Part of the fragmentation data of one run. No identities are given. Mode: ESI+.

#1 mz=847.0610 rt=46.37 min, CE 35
```
369.100 (37)
509.014 (35)
596.675 (31)
626.380 (66)
724.774 (100)
751.138 (35)
765.383 (39)
783.008 (17)
802.538 (32)
815.942 (32)
828.223 (48)
831.418 (10)
```

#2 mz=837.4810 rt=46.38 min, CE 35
```
486.232 (28)
677.014 (31)
698.797 (100)
800.799 (75)
801.409 (79)
809.260 (97)
```

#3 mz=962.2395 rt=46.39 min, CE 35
```
944.572 (100)
```

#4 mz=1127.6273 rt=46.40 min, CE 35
```
638.709 (7)
678.348 (100)
1001.742 (12)
1091.704 (41)
1120.893 (35)
```

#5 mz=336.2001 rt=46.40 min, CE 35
```
98.869 (6)
114.875 (6)
122.890 (33)
133.039 (12)
139.181 (27)
155.018 (32)
168.974 (15)
187.083 (9)
238.240 (16)
249.191 (5)
249.839 (10)
251.307 (9)
255.059 (18)
261.021 (12)
273.171 (10)
278.298 (22)
286.811 (10)
289.252 (12)
291.350 (57)
292.132 (7)
293.069 (28)
295.248 (26)
300.010 (43)
301.292 (12)
308.212 (15)
318.232 (87)
318.993 (100)
321.940 (19)
```

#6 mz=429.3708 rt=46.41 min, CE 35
```
174.902 (4)
192.777 (9)
195.176 (8)
200.253 (6)
203.212 (7)
215.059 (3)
242.809 (3)
247.083 (20)
257.165 (9)
281.114 (22)
289.100 (28)
295.254 (10)
302.780 (8)
316.140 (8)
319.249 (15)
327.071 (5)
346.427 (8)
348.010 (3)
355.318 (5)
359.745 (4)
383.268 (4)
386.696 (8)
388.056 (7)
404.352 (6)
408.987 (46)
411.328 (100)
412.404 (33)
420.673 (26)
```

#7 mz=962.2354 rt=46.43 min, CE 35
```
785.809 (34)
863.805 (13)
865.960 (49)
877.790 (31)
926.859 (19)
943.242 (100)
```

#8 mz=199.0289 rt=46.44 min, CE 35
```
66.916 (5)
68.912 (9)
81.002 (9)
92.943 (16)
95.080 (4)
97.119 (17)
98.047 (22)
99.126 (4)
107.113 (5)
114.110 (2)
116.975 (2)
123.993 (5)
125.004 (6)
133.004 (5)
135.910 (3)
138.978 (4)
143.095 (2)
144.958 (2)
153.072 (2)
155.066 (2)
156.094 (5)
157.938 (100)
163.088 (10)
170.848 (3)
181.054 (96)
```

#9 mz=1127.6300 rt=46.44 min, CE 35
```
581.307 (58)
1118.187 (100)
```

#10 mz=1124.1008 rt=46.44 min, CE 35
```
399.722 (27)
657.110 (50)
891.962 (60)
992.149 (64)
993.398 (15)
1070.841 (100)
```

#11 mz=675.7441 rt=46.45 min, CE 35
```
285.344 (91)
440.856 (10)
525.437 (33)
579.714 (11)
584.231 (43)
591.375 (42)
609.435 (97)
628.679 (42)
631.734 (45)
639.885 (100)
641.007 (38)
656.981 (12)
657.910 (88)
```

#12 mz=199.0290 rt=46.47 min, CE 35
```
67.000 (2)
79.046 (3)
80.871 (9)
83.012 (19)
84.088 (9)
92.888 (17)
94.968 (7)
96.892 (34)
97.949 (5)
100.039 (6)
106.965 (14)
109.028 (13)
110.983 (25)
114.112 (5)
121.058 (14)
125.059 (8)
126.017 (2)
128.115 (4)
135.080 (8)
136.043 (3)
137.904 (4)
141.040 (8)
157.174 (17)
157.995 (100)
163.068 (9)
171.131 (7)
181.015 (75)
181.921 (4)
```

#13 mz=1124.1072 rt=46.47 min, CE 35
```
377.945 (82)
392.865 (6)
635.289 (65)
680.156 (100)
992.313 (69)
1075.601 (13)
```

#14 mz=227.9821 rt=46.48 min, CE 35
```
125.025 (7)
155.052 (4)
168.790 (3)
182.095 (4)
186.883 (100)
200.183 (10)
206.790 (4)
209.143 (30)
210.046 (12)
```

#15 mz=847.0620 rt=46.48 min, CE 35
```
441.857 (33)
687.455 (10)
824.824 (100)
827.996 (15)
```

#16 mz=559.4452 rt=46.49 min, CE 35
```
216.914 (4)
224.159 (4)
351.227 (18)
381.332 (17)
385.078 (12)
403.028 (28)
425.110 (22)
492.502 (32)
515.127 (6)
517.968 (8)
522.039 (30)
523.162 (35)
529.343 (45)
537.972 (22)
539.383 (25)
541.232 (100)
542.336 (29)
550.620 (50)
554.107 (7)
```

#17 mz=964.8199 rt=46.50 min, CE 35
```
558.138 (30)
645.112 (37)
828.161 (100)
929.460 (43)
946.850 (35)
```

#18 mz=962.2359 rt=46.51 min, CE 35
```
336.007 (49)
458.780 (100)
898.339 (52)
907.747 (72)
919.255 (46)
```

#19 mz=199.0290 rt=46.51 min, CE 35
```
69.999 (2)
83.015 (25)
85.119 (4)
93.057 (10)
94.923 (4)
96.989 (29)
100.112 (18)
108.072 (8)
109.104 (4)
110.994 (37)
114.107 (12)
120.896 (40)
123.143 (22)
124.163 (5)
128.076 (8)
129.084 (8)
135.079 (19)
141.921 (14)
142.951 (10)
158.069 (100)
162.990 (5)
181.001 (80)
182.016 (6)
```

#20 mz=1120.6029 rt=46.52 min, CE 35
```
326.312 (19)
366.865 (11)
678.195 (42)
701.383 (69)
750.184 (27)
878.322 (77)
879.259 (100)
890.428 (26)
906.808 (12)
1066.880 (15)
```

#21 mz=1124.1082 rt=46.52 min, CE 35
```
563.817 (15)
643.657 (42)
669.376 (11)
977.641 (17)
991.497 (100)
992.149 (50)
```

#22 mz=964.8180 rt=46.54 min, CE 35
```
269.316 (27)
314.149 (36)
881.640 (62)
905.561 (84)
921.164 (17)
928.148 (32)
928.891 (31)
936.441 (26)
946.556 (62)
956.404 (100)
```

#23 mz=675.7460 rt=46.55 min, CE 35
```
284.994 (28)
361.188 (13)
466.444 (32)
501.413 (27)
628.876 (60)
638.914 (42)
640.007 (7)
648.271 (85)
656.950 (73)
658.008 (59)
661.129 (100)
```

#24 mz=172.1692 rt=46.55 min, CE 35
```
137.058 (2)
148.866 (1)
154.947 (100)
```

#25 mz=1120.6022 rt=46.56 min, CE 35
```
318.900 (31)
777.746 (8)
877.949 (22)
1106.451 (100)
```

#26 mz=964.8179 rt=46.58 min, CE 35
```
340.758 (21)
741.612 (12)
923.826 (100)
928.372 (17)
936.846 (22)
944.683 (52)
946.030 (47)
950.166 (5)
```

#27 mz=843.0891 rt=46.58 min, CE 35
```
528.476 (28)
714.436 (22)
764.559 (34)
794.359 (37)
825.261 (100)
```

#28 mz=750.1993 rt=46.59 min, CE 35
```
632.912 (100)
727.416 (37)
732.836 (41)
```

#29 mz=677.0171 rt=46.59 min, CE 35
```
390.938 (19)
593.161 (16)
606.443 (9)
630.498 (49)
631.127 (25)
631.851 (51)
633.952 (22)
641.177 (17)
642.223 (45)
648.667 (52)
655.812 (85)
658.876 (28)
662.172 (100)
```

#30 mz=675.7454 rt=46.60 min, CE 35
```
342.997 (15)
513.078 (46)
524.033 (4)
579.027 (29)
609.191 (10)
626.775 (10)
629.421 (22)
639.178 (20)
646.165 (21)
653.141 (8)
657.368 (100)
658.211 (15)
```

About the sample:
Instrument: LTQ-FT (Thermo Fisher Scientific)
Sample: a blank or control run
Project: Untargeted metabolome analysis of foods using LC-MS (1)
